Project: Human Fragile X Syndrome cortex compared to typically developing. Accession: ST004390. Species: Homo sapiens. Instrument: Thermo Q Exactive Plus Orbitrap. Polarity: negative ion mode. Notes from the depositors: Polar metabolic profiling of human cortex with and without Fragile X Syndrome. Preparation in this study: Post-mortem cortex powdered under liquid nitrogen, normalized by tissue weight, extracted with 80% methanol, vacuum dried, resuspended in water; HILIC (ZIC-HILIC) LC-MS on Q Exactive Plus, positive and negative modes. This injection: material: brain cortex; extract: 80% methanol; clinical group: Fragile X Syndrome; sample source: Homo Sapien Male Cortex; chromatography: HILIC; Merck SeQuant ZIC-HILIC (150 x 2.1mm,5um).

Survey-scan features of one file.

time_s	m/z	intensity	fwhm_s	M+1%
602	237.902	1.2e5	10	-
602	255.913	1.1e5	11	-
602	338.081	3.8e4	16	-
603	311.169	3.6e5	21	19
603	339.200	1.9e5	20	-
603	171.006	1.9e5	17	-
603	441.044	1.6e5	11	17
603	381.085	1.4e5	10	-
603	113.023	1.4e5	19	-
603	367.010	1.3e5	10	-
603	96.008	1.2e5	7	-
603	176.943	1.1e5	19	-
603	205.052	9.8e4	16	-
603	379.069	8.7e4	13	-
603	177.040	8.2e4	14	-
603	369.977	7.8e4	13	-
603	147.048	7.7e4	17	-
603	235.913	7.3e4	11	-
603	202.942	6.8e4	14	-
603	282.021	5.3e4	14	-
603	416.966	4.7e4	37	-
603	83.012	4.6e4	19	-
603	328.937	4.3e4	7	-
603	417.021	4.2e4	13	-
603	137.060	4.1e4	13	-
603	374.847	3.6e4	10	-
603	535.038	1.4e5	10	19
603	378.956	5.5e4	11	-
603	362.000	4.0e4	9	-
604	117.018	3.0e5	42	-
604	141.018	1.9e5	14	-
604	329.021	1.3e5	10	-
604	298.046	1.1e5	13	-
604	159.029	1.0e5	17	-
604	225.061	9.5e4	7	-
604	397.079	8.1e4	13	-
604	279.567	7.9e4	14	-
604	97.028	7.8e4	14	-
604	349.071	6.8e4	14	-
604	176.950	4.5e4	16	-
604	119.034	4.3e4	16	-
604	380.088	4.2e4	13	-
604	323.029	3.7e4	11	-
604	353.073	3.6e4	16	-
605	299.015	3.2e5	16	8
605	343.067	2.3e5	13	22
605	362.996	1.5e5	10	-
605	274.141	1.4e5	19	16
605	246.073	7.8e4	11	-
605	477.082	4.5e4	7	-
605	473.066	4.1e4	7	-
605	378.073	4.0e4	11	-
605	318.102	3.6e4	16	-
606	300.979	3.3e5	13	7
606	203.067	3.1e5	13	-
606	201.037	2.5e5	17	-
606	368.109	2.1e5	10	-
606	284.023	2.1e5	9	-
606	593.124	1.9e5	9	24
606	219.036	1.7e5	19	-
606	99.007	1.7e5	20	-
606	175.946	1.6e5	13	-
606	226.996	1.3e5	13	-
606	312.891	1.0e5	15	26
606	421.066	9.3e4	16	25
606	318.989	8.7e4	10	-
606	357.070	8.3e4	12	-
606	229.023	6.3e4	9	-
606	282.034	6.2e4	11	-
606	500.093	5.3e4	14	-
606	555.155	5.2e4	10	-
606	340.203	4.5e4	19	-
606	253.924	4.2e4	9	-
606	294.881	4.2e4	17	-
606	403.065	9.6e4	17	-
606	547.169	5.6e4	7	-
606	396.979	4.5e4	16	-
607	181.059	2.3e5	17	-
607	179.048	1.4e5	13	-
607	292.097	1.3e5	11	-
607	576.091	1.3e5	14	32
607	195.050	1.2e5	20	-
607	236.988	8.9e4	19	-
607	185.988	8.8e4	24	-
607	107.049	7.0e4	42	-
607	421.104	6.9e4	13	-
607	473.082	6.0e4	15	-
607	482.102	5.0e4	19	-
607	201.113	4.7e4	14	-
607	330.902	4.1e4	14	-
607	299.003	3.7e4	16	-
608	252.924	3.7e5	13	-
608	361.007	2.0e5	13	16
608	373.035	1.3e5	10	18
608	307.080	9.5e4	15	-
608	262.011	8.0e4	19	-
608	323.079	7.1e4	13	-
608	360.011	6.5e4	10	-
608	369.110	4.6e4	10	-
608	263.003	4.3e4	14	-
